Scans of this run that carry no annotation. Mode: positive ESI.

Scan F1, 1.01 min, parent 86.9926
56.9650;100 / 70.0125;14 / 68.9821;12 / 61.0074;9 / 79.0177;4

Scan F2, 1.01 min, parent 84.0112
84.0112;100 / 72.0277;62 / 63.0227;49 / 82.0137;25 / 60.9955;17 / 54.0175;13 / 62.0238;6 / 59.9986;3 / 58.9979;3 / 71.0291;3 / 79.0356;3

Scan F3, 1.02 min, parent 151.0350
110.0086;100 / 82.0137;49 / 68.9821;35 / 128.0191;18 / 114.9875;14 / 111.0095;10 / 86.9926;9 / 66.0189;7 / 83.0143;6 / 100.0242;5

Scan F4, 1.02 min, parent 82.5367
62.0239;100 / 71.0290;94 / 53.0188;25 / 58.9980;22 / 67.0216;11 / 63.0227;9 / 72.0277;8 / 78.0368;5

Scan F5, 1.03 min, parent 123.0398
82.0136;100 / 68.9821;90 / 86.9925;44 / 69.9828;14 / 83.0142;13 / 61.0074;9 / 100.0241;9 / 70.0125;8 / 56.9650;5 / 87.9931;5

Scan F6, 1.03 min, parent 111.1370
56.9650;100 / 61.0074;73 / 70.0125;73 / 79.0176;27 / 82.0136;10 / 70.9799;6

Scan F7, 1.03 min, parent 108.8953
68.9821;100 / 85.0133;93 / 82.0137;79 / 70.0125;54 / 56.9650;52 / 61.0074;45 / 79.0178;31 / 83.0339;31 / 74.0287;29 / 86.9927;24 / 72.9370;22 / 103.0238;18 / 87.0108;15 / 71.9399;13 / 86.0138;9 / 87.0418;9 / 75.0271;9 / 100.0241;9

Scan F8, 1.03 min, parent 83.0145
71.0290;100 / 62.0239;96 / 53.0188;35 / 83.0141;28 / 58.9979;24 / 72.0277;22 / 63.0227;20 / 67.0216;7 / 78.0367;7 / 54.0175;6 / 60.9954;6 / 59.9986;5

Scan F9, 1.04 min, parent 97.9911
56.9650;100 / 72.9370;11 / 82.0137;7 / 71.9402;7 / 87.0421;7 / 78.0368;6 / 70.0126;6 / 61.0074;4

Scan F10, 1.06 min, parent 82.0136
82.0136;100 / 71.0290;47 / 62.0239;47 / 53.0188;14 / 58.9979;12 / 67.0215;4 / 78.0367;4 / 69.0315;2

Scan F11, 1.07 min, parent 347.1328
200.9726;100 / 218.9833;34 / 182.9622;29 / 75.0260;27 / 214.9172;22 / 201.9737;19 / 198.9391;13 / 314.9509;12 / 286.2178;11 / 202.9693;11 / 216.9513;10 / 235.0084;9 / 219.9844;9 / 240.9522;8 / 220.9816;8 / 223.9886;7 / 172.9780;7 / 232.9276;6

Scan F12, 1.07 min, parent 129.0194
82.0136;100 / 68.9821;84 / 110.0085;69 / 84.0112;34 / 83.0142;30 / 69.9828;25 / 112.0060;25 / 111.0093;24 / 70.9796;24 / 86.9925;20 / 100.0242;10 / 87.9932;6 / 88.9901;5 / 66.0189;5 / 129.0198;5

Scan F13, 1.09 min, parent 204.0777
175.0813;100 / 204.0780;54 / 85.0133;41 / 176.0827;37 / 129.0395;26 / 157.0708;26 / 131.0549;18 / 177.0783;17 / 187.0812;12 / 103.0238;11 / 145.0169;10 / 131.0190;9 / 86.0138;9 / 158.0722;8 / 84.9596;8 / 130.0404;6 / 87.0108;6 / 145.9299;6

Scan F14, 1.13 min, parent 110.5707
70.0126;100 / 56.9650;84 / 61.0074;78 / 79.0176;14 / 82.0139;8

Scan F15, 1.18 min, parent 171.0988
112.0061;100 / 111.0094;35 / 130.0165;26 / 84.0112;15 / 84.9595;11 / 129.0204;9 / 110.0085;8 / 171.0991;7 / 83.0143;5 / 88.9525;5 / 131.0190;5 / 70.9797;5 / 109.9585;4

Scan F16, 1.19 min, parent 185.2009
84.9595;100 / 185.2009;22 / 125.9860;16 / 99.9690;7 / 145.0343;7 / 117.9796;4

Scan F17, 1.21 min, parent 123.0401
68.9821;100 / 82.0136;79 / 86.9926;53 / 70.0126;19 / 61.0074;16 / 69.9828;12 / 100.0242;10 / 83.0142;10 / 56.9650;9 / 87.9934;8 / 79.0179;8 / 105.0031;6

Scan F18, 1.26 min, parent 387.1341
205.0687;100 / 387.1338;28 / 223.0663;12 / 265.0757;10 / 279.0922;8 / 206.0715;4

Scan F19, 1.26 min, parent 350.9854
304.9801;100 / 256.9594;41 / 242.9415;26 / 334.0985;15 / 223.0661;13 / 205.0704;10 / 305.9804;9 / 226.9499;8 / 249.0119;8 / 213.0424;8 / 303.9808;8 / 168.0666;6

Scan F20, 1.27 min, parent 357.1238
205.0688;100 / 357.1231;70 / 161.0959;38 / 249.1845;27 / 175.0574;26 / 177.0912;22 / 235.0658;14 / 223.0664;13 / 176.1192;11 / 249.0816;10 / 213.0444;10 / 250.1887;9 / 118.0774;8 / 265.0769;8 / 162.1000;5

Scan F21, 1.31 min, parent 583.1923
265.0764;100 / 383.1022;76 / 281.0715;41 / 293.0712;25 / 317.0698;16 / 266.0794;11 / 223.0658;11 / 279.0561;11 / 384.1095;10 / 282.0747;5 / 266.0531;4 / 205.0565;4

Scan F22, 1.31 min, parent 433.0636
251.0609;100 / 387.1339;87 / 237.0052;80 / 255.0157;47 / 297.0258;28 / 312.0131;22 / 223.0657;20 / 322.0333;15 / 132.9579;12 / 308.1552;12 / 173.9612;12 / 98.9839;12 / 199.9767;11 / 415.0554;11 / 184.0637;11 / 252.0620;10 / 265.0749;7 / 325.0215;6

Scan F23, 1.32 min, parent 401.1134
265.0761;100 / 205.0690;53 / 281.0712;33 / 223.0659;26 / 293.0711;21 / 383.1026;12 / 219.0479;12 / 266.0782;12 / 317.0709;11 / 184.0631;10 / 279.0555;10 / 213.0442;9 / 206.0447;6 / 212.0453;5 / 277.0768;4 / 282.0735;4

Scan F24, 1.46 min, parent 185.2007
104.1068;100 / 185.2009;22 / 105.1101;17

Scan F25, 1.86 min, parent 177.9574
149.0231;100 / 150.0264;16 / 113.9635;11 / 128.9504;9 / 96.9608;8 / 141.9583;7 / 118.0317;6 / 159.9453;5

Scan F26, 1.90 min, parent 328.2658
98.9839;100 / 75.0258;48 / 113.9637;19 / 181.9901;10 / 238.9300;10 / 256.9395;8 / 197.9842;7 / 137.0352;6 / 274.0037;6 / 246.9523;4

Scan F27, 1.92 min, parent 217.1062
217.1051;100 / 155.0700;70 / 173.0806;54 / 111.0439;37 / 83.0490;14 / 170.9136;13 / 69.0698;8 / 101.0594;7 / 199.0965;5 / 89.0593;4 / 104.0083;4 / 122.0187;3 / 111.1162;3 / 174.0839;3 / 156.0737;3

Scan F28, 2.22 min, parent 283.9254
170.9136;100 / 205.0681;33 / 161.0961;13 / 124.9995;7 / 188.9237;7 / 98.9842;6 / 59.9345;6 / 176.1610;6 / 205.9520;6 / 139.9679;6 / 136.1324;6 / 55.0218;5 / 111.9943;5

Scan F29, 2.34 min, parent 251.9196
56.9650;100 / 120.0568;60 / 97.9911;50 / 149.0231;39 / 84.9595;26 / 163.0749;12 / 55.9344;12 / 59.0492;12 / 125.9862;7 / 152.0466;6 / 119.9568;4 / 105.0332;4 / 210.9339;4 / 169.9759;4

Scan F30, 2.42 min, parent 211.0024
56.9650;100 / 149.0595;89 / 105.0332;46 / 84.9595;37 / 97.9912;30 / 121.9574;15 / 128.9504;15 / 95.0853;5 / 146.9602;5 / 113.9632;4

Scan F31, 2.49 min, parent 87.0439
87.0439;100 / 56.9649;63 / 70.0650;50 / 70.0124;8 / 59.0494;4

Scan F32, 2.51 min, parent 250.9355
120.0569;100 / 149.0234;79 / 56.9650;75 / 97.9912;44 / 162.0988;42 / 161.0958;27 / 84.9595;21 / 59.0491;15 / 163.0754;10 / 152.0465;9 / 105.0333;7 / 125.9861;6 / 113.9636;5 / 72.9371;5 / 90.9486;5 / 160.9890;5 / 226.8950;5 / 235.7563;4

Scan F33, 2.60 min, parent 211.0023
56.9650;100 / 149.0595;80 / 84.9595;73 / 105.0332;32 / 97.9912;30 / 121.9576;24 / 128.9498;15 / 113.9634;8 / 95.0854;5

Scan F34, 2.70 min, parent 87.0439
87.0439;100 / 56.9650;79 / 70.0651;36 / 61.0073;18 / 70.0122;5 / 69.0333;5 / 72.9372;4 / 59.0493;3

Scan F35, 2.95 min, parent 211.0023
149.0594;100 / 56.9650;75 / 105.0334;42 / 84.9596;37 / 97.9912;25 / 121.9578;11 / 128.9504;11 / 95.0852;6 / 113.9642;5 / 199.1914;4 / 59.0469;4 / 142.1441;4 / 81.0336;4

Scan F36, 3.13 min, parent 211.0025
149.0596;100 / 56.9650;72 / 105.0336;50 / 84.9595;29 / 128.9505;23 / 113.9634;20 / 121.9574;8 / 97.9911;7 / 175.1483;6 / 152.0721;6 / 95.0850;6 / 187.8698;5 / 171.8219;5 / 154.0869;5 / 78.0267;5

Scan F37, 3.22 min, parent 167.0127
84.9596;100 / 149.0233;12 / 73.0647;12 / 105.9629;11 / 98.9840;8 / 111.0203;8 / 142.9668;8 / 124.9563;6 / 149.0452;6 / 125.9861;6 / 126.9555;6 / 126.9719;6 / 107.0855;5 / 125.9643;5 / 121.1010;4 / 59.0493;4 / 108.9613;4

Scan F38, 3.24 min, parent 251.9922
120.0570;100 / 149.0230;86 / 56.9650;85 / 97.9911;45 / 84.9596;14 / 163.0753;13 / 121.0604;10 / 105.0328;8 / 152.0470;8 / 196.8363;6 / 59.0492;6 / 95.0844;5 / 97.8733;5 / 87.9768;5

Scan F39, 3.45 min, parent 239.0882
105.0333;100 / 163.0751;60 / 139.0023;38 / 157.0490;22 / 59.0491;20 / 129.0178;16 / 126.9718;15 / 185.0440;9 / 108.9612;8 / 239.0879;7 / 157.0131;6 / 125.9536;6 / 111.0074;5 / 194.8178;5 / 89.0595;5 / 91.0539;5 / 213.9348;4

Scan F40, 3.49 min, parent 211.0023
149.0596;100 / 56.9650;51 / 105.0333;45 / 84.9596;27 / 113.9636;19 / 128.9508;11 / 97.9912;10 / 121.9579;9 / 159.0174;6 / 67.0539;5 / 81.0696;5 / 162.8859;5 / 146.9599;5 / 79.0450;5 / 187.9868;5 / 198.0176;4

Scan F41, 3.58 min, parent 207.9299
84.9595;100 / 73.0646;47 / 59.0493;23 / 125.9859;17

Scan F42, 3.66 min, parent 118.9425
91.0540;100 / 115.9637;12 / 75.0258;10 / 56.9422;8 / 58.0652;5 / 77.0228;5 / 88.0041;5

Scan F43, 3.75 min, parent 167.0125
84.9595;100 / 105.9628;12 / 73.0647;11 / 149.0235;10 / 149.0439;7 / 142.9672;7 / 111.0204;7 / 124.9562;6 / 125.9861;5 / 126.9721;5 / 105.0334;4 / 126.9553;4

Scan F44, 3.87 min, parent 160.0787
113.9635;100 / 97.9686;25 / 118.0316;21 / 72.9370;16 / 75.0260;14 / 133.0647;13 / 141.9584;11 / 92.0525;11 / 56.9424;9 / 127.9792;5

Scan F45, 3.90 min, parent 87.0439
56.9650;100 / 87.0439;55 / 70.0651;35 / 70.0124;15 / 61.0071;6 / 70.9803;4

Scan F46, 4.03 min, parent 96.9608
56.9650;100 / 79.0538;11 / 61.0073;7 / 78.9965;7 / 70.0123;6 / 55.0545;5 / 69.0447;5 / 60.0016;4

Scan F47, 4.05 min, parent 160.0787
113.9635;100 / 97.9686;24 / 118.0316;20 / 72.9370;14 / 75.0260;13 / 141.9584;12 / 92.0524;10 / 56.9424;9 / 133.0647;9 / 127.9792;5 / 74.0421;4

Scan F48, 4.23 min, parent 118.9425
91.0541;100 / 115.9640;17 / 75.0260;11 / 102.0129;6 / 58.0653;4

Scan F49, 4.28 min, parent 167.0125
84.9596;100 / 105.9628;13 / 73.0647;11 / 149.0235;8 / 124.9560;7 / 111.0203;7 / 142.9663;6 / 126.9717;6 / 149.0446;6 / 125.9861;5

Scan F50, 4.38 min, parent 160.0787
113.9634;100 / 97.9686;27 / 118.0316;18 / 72.9370;14 / 75.0259;13 / 141.9583;11 / 133.0645;11 / 92.0524;9 / 56.9424;8 / 127.9790;6

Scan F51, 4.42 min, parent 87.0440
56.9650;100 / 87.0440;60 / 70.0651;29 / 70.0125;17 / 61.0071;12 / 72.9370;4 / 79.0176;4

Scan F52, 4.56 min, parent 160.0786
113.9634;100 / 97.9686;27 / 118.0316;19 / 75.0260;15 / 133.0646;15 / 72.9370;14 / 141.9583;12 / 92.0524;10 / 56.9424;9 / 127.9790;5

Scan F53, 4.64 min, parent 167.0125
84.9595;100 / 105.9628;14 / 73.0646;12 / 149.0233;8 / 126.9716;6 / 111.0204;6 / 142.9666;6 / 149.0447;5 / 125.9862;5 / 124.9559;5 / 126.9550;4

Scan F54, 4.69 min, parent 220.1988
130.9662;100 / 128.9503;37 / 96.9609;34 / 130.0077;21 / 112.9555;21 / 114.9714;17 / 89.9397;9 / 89.0596;8 / 148.9772;7 / 134.9952;5 / 113.9633;5 / 113.8622;4

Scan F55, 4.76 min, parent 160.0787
113.9635;100 / 97.9686;24 / 118.0316;20 / 72.9370;13 / 75.0259;13 / 92.0524;12 / 141.9583;12 / 133.0645;10 / 56.9424;8 / 127.9791;6

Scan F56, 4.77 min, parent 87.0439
56.9649;100 / 87.0440;64 / 70.0651;37 / 61.0073;13 / 70.0123;13

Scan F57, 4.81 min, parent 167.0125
84.9595;100 / 105.9629;11 / 73.0648;10 / 149.0231;8 / 126.9715;6 / 142.9672;6 / 124.9564;6 / 125.9859;6 / 149.0448;5 / 111.0205;5 / 126.9555;5 / 107.0855;4

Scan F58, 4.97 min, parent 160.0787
113.9636;100 / 97.9687;25 / 118.0318;21 / 75.0260;16 / 72.9371;15 / 141.9585;13 / 133.0646;10 / 92.0525;10 / 56.9425;8 / 127.9792;5 / 136.0425;5

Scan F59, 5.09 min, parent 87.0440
56.9650;100 / 87.0440;60 / 70.0650;46 / 70.0123;16 / 61.0072;6 / 69.0334;5 / 70.9802;4

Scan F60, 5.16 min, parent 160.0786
113.9635;100 / 118.0317;27 / 97.9686;24 / 75.0260;19 / 72.9370;15 / 133.0646;15 / 92.0525;13 / 141.9583;11 / 56.9424;9 / 136.0422;5 / 127.9791;4

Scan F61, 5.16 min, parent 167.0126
84.9596;100 / 105.9629;15 / 73.0647;12 / 149.0238;7 / 149.0447;6 / 126.9719;6 / 111.0204;5 / 142.9668;5 / 124.9562;5 / 125.9861;4

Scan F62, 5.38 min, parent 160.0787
113.9635;100 / 97.9686;25 / 118.0317;24 / 75.0260;14 / 72.9371;14 / 141.9584;12 / 133.0647;11 / 92.0525;11 / 56.9425;7 / 127.9791;5

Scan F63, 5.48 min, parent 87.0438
56.9650;100 / 87.0439;65 / 70.0650;27 / 70.0125;14 / 61.0075;13

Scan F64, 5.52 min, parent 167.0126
84.9595;100 / 105.9627;13 / 149.0233;10 / 73.0646;9 / 142.9668;7 / 126.9718;6 / 111.0202;6 / 124.9565;6 / 149.0446;5 / 59.0492;5 / 125.9863;4 / 126.9551;4 / 107.0854;4

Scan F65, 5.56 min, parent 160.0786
113.9636;100 / 97.9687;25 / 118.0316;23 / 75.0260;15 / 133.0647;14 / 72.9370;13 / 92.0525;12 / 141.9584;11 / 56.9425;10 / 127.9794;5 / 136.0424;5

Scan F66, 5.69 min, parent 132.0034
72.9370;100 / 113.9635;69 / 115.9639;34 / 75.0260;22 / 88.0039;18 / 117.9594;17 / 73.0646;15 / 87.0441;13 / 89.0017;11 / 78.9988;9 / 90.9476;7 / 105.0698;4

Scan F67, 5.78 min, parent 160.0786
113.9635;100 / 97.9686;26 / 118.0316;24 / 75.0259;16 / 72.9370;15 / 133.0646;15 / 92.0524;13 / 141.9582;12 / 56.9424;8 / 127.9791;5 / 136.0423;5

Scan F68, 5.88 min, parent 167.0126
84.9596;100 / 105.9629;13 / 149.0236;11 / 73.0648;9 / 142.9667;6 / 149.0443;5 / 124.9560;5 / 126.9722;5 / 125.9858;5 / 85.9451;5 / 111.0204;4 / 108.9613;4

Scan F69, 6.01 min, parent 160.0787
113.9635;100 / 97.9686;28 / 118.0317;27 / 75.0259;21 / 72.9370;16 / 133.0645;14 / 92.0525;14 / 141.9584;13 / 56.9424;10 / 127.9794;5 / 136.0421;5

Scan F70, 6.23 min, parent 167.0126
84.9596;100 / 105.9629;16 / 73.0647;13 / 149.0236;9 / 149.0442;8 / 142.9666;6 / 105.0334;5 / 111.0204;5 / 124.9563;5 / 126.9717;5 / 108.9611;4 / 59.0492;4

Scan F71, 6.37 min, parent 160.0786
113.9635;100 / 118.0317;34 / 97.9686;24 / 75.0260;24 / 92.0524;19 / 133.0645;16 / 72.9370;13 / 141.9584;12 / 56.9424;8 / 136.0424;6 / 74.0419;5 / 127.9790;4

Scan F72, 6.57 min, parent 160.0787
113.9635;100 / 118.0316;36 / 75.0259;25 / 92.0524;22 / 97.9686;18 / 133.0645;16 / 72.9370;15 / 141.9582;10 / 56.9424;7 / 127.9789;5 / 74.0419;5 / 136.0421;5

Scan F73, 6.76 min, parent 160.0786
113.9634;100 / 118.0316;50 / 75.0259;37 / 92.0524;28 / 97.9686;25 / 133.0645;16 / 72.9370;15 / 141.9584;13 / 56.9425;9 / 136.0425;8 / 74.0418;8 / 127.9790;5 / 96.9608;4 / 128.9505;4

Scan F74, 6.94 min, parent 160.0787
113.9635;100 / 118.0316;57 / 75.0259;38 / 92.0525;30 / 97.9686;29 / 133.0645;16 / 72.9370;15 / 141.9586;13 / 136.0421;9 / 74.0420;8 / 56.9424;8 / 127.9792;5 / 96.9608;4

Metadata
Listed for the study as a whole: Aspergillaceae sp., Meruliaceae sp.
Instrument: Q Exactive Plus
Study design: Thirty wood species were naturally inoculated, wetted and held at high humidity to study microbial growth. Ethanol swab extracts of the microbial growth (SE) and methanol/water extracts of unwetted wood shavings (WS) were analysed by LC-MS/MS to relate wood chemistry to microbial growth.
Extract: ethanol swab extract
Method: reverse phase LC-MS/MS, Q Exactive Plus
Material: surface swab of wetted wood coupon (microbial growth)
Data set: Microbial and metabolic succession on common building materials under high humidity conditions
